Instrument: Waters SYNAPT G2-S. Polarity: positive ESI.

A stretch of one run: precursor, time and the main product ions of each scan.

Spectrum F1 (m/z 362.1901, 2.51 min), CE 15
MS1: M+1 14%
ProductMz:
115.0533 120.8440 132.1388 137.0837 158.0413 179.9929 190.0979 197.8405 209.8766 217.8625 246.8245 258.8327 260.7606 268.9479 274.2466 274.2919 287.2732 287.7793 287.8568 299.8560 327.0732 337.1759
Relative:
0.071 0.158 0.071 0.113 0.068 0.080 0.109 0.064 0.125 0.068 0.068 0.172 0.078 0.139 0.068 0.090 1.000 0.101 0.073 0.073 0.099 0.090

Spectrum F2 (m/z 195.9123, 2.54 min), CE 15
ProductMz:
72.9374 91.0554 96.9600 113.9641 116.9688 120.9533 122.9471 152.1855 156.9609 165.0720
Relative:
0.370 0.369 0.370 1.000 0.259 0.352 0.370 0.333 0.519 0.352

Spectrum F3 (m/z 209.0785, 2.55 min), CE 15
ProductMz:
70.0674 97.9724 120.9522 123.8706 125.0700 132.9046 134.0944 138.9639 149.0796 149.9035 149.9088 150.1874 150.9045 150.9143 150.9193 151.9006 167.9189 168.9272 171.9947 172.9375 182.0052 185.9320
Relative:
0.062 0.208 0.056 0.175 0.052 1.000 0.056 0.059 0.063 0.245 0.339 0.134 0.063 0.155 0.091 0.137 0.416 0.082 0.134 0.059 0.130 0.189

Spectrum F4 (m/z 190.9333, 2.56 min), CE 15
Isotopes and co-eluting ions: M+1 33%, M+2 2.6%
ProductMz:
91.0544 107.0501 135.0446 150.9169 160.0785
Relative:
0.304 1.000 0.848 0.609 0.563

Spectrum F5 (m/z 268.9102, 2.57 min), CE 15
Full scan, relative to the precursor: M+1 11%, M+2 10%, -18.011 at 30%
ProductMz:
92.0592 96.9391 97.9686 121.9825 132.9035 148.8945 149.9732 152.9024 155.8620 160.8825 170.8797 171.8524 173.8728 180.2282 181.9074 183.0211 192.8701 193.0748 193.9379 212.9165 228.8924 248.8326
Relative:
0.538 0.250 0.645 0.224 1.000 0.421 0.300 0.316 0.329 0.803 0.224 0.329 0.237 0.250 0.408 0.290 0.434 0.303 0.261 0.237 0.395 0.290

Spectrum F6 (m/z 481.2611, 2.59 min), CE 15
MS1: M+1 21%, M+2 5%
ProductMz:
481.2610
Relative:
1.000

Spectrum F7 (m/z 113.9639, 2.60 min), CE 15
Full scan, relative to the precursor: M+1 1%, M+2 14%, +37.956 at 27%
ProductMz:
66.4832 66.7243 82.3161 106.9193
Relative:
1.000 0.741 0.889 0.519

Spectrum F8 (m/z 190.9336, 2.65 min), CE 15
ProductMz:
77.0384 84.9107 91.0533 97.8989 99.1048 103.9894 104.9370 114.9997 124.0686 125.1602 132.8311 136.0757 139.0199 140.0003 141.8872 152.1970 153.0681 153.9144 164.0721 168.9244 171.8255 178.0766
Relative:
0.404 0.489 0.378 0.702 0.660 0.546 0.745 0.404 0.468 0.617 0.553 0.383 0.616 0.617 0.426 0.724 0.404 0.447 0.575 1.000 0.553 0.511

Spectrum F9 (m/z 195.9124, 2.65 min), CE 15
ProductMz:
72.9357 95.0631 97.9677 139.9697 156.0476 158.0857 162.9728 165.0678 168.8930 168.9294 185.1064
Relative:
0.517 0.621 0.517 0.655 0.862 0.655 0.793 0.621 0.759 1.000 0.483

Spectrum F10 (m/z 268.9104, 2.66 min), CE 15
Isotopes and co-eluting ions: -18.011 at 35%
ProductMz:
57.9431 88.9581 98.9615 103.0532 124.0894 133.0755 136.1618 139.8636 140.0680 143.9156 155.8604 155.8709 157.8932 164.1074 165.0803 165.1956 166.0080 167.9155 182.9368 188.8764 210.8762 210.8835
Relative:
0.441 1.000 0.407 0.508 0.610 0.407 0.390 0.390 0.356 0.373 0.661 0.373 0.356 0.542 0.424 0.559 0.525 0.491 0.610 0.356 0.400 0.364

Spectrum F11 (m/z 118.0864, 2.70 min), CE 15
ProductMz:
118.0835
Relative:
1.000

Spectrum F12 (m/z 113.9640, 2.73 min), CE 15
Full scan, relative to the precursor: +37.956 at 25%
ProductMz:
84.0450
Relative:
1.000
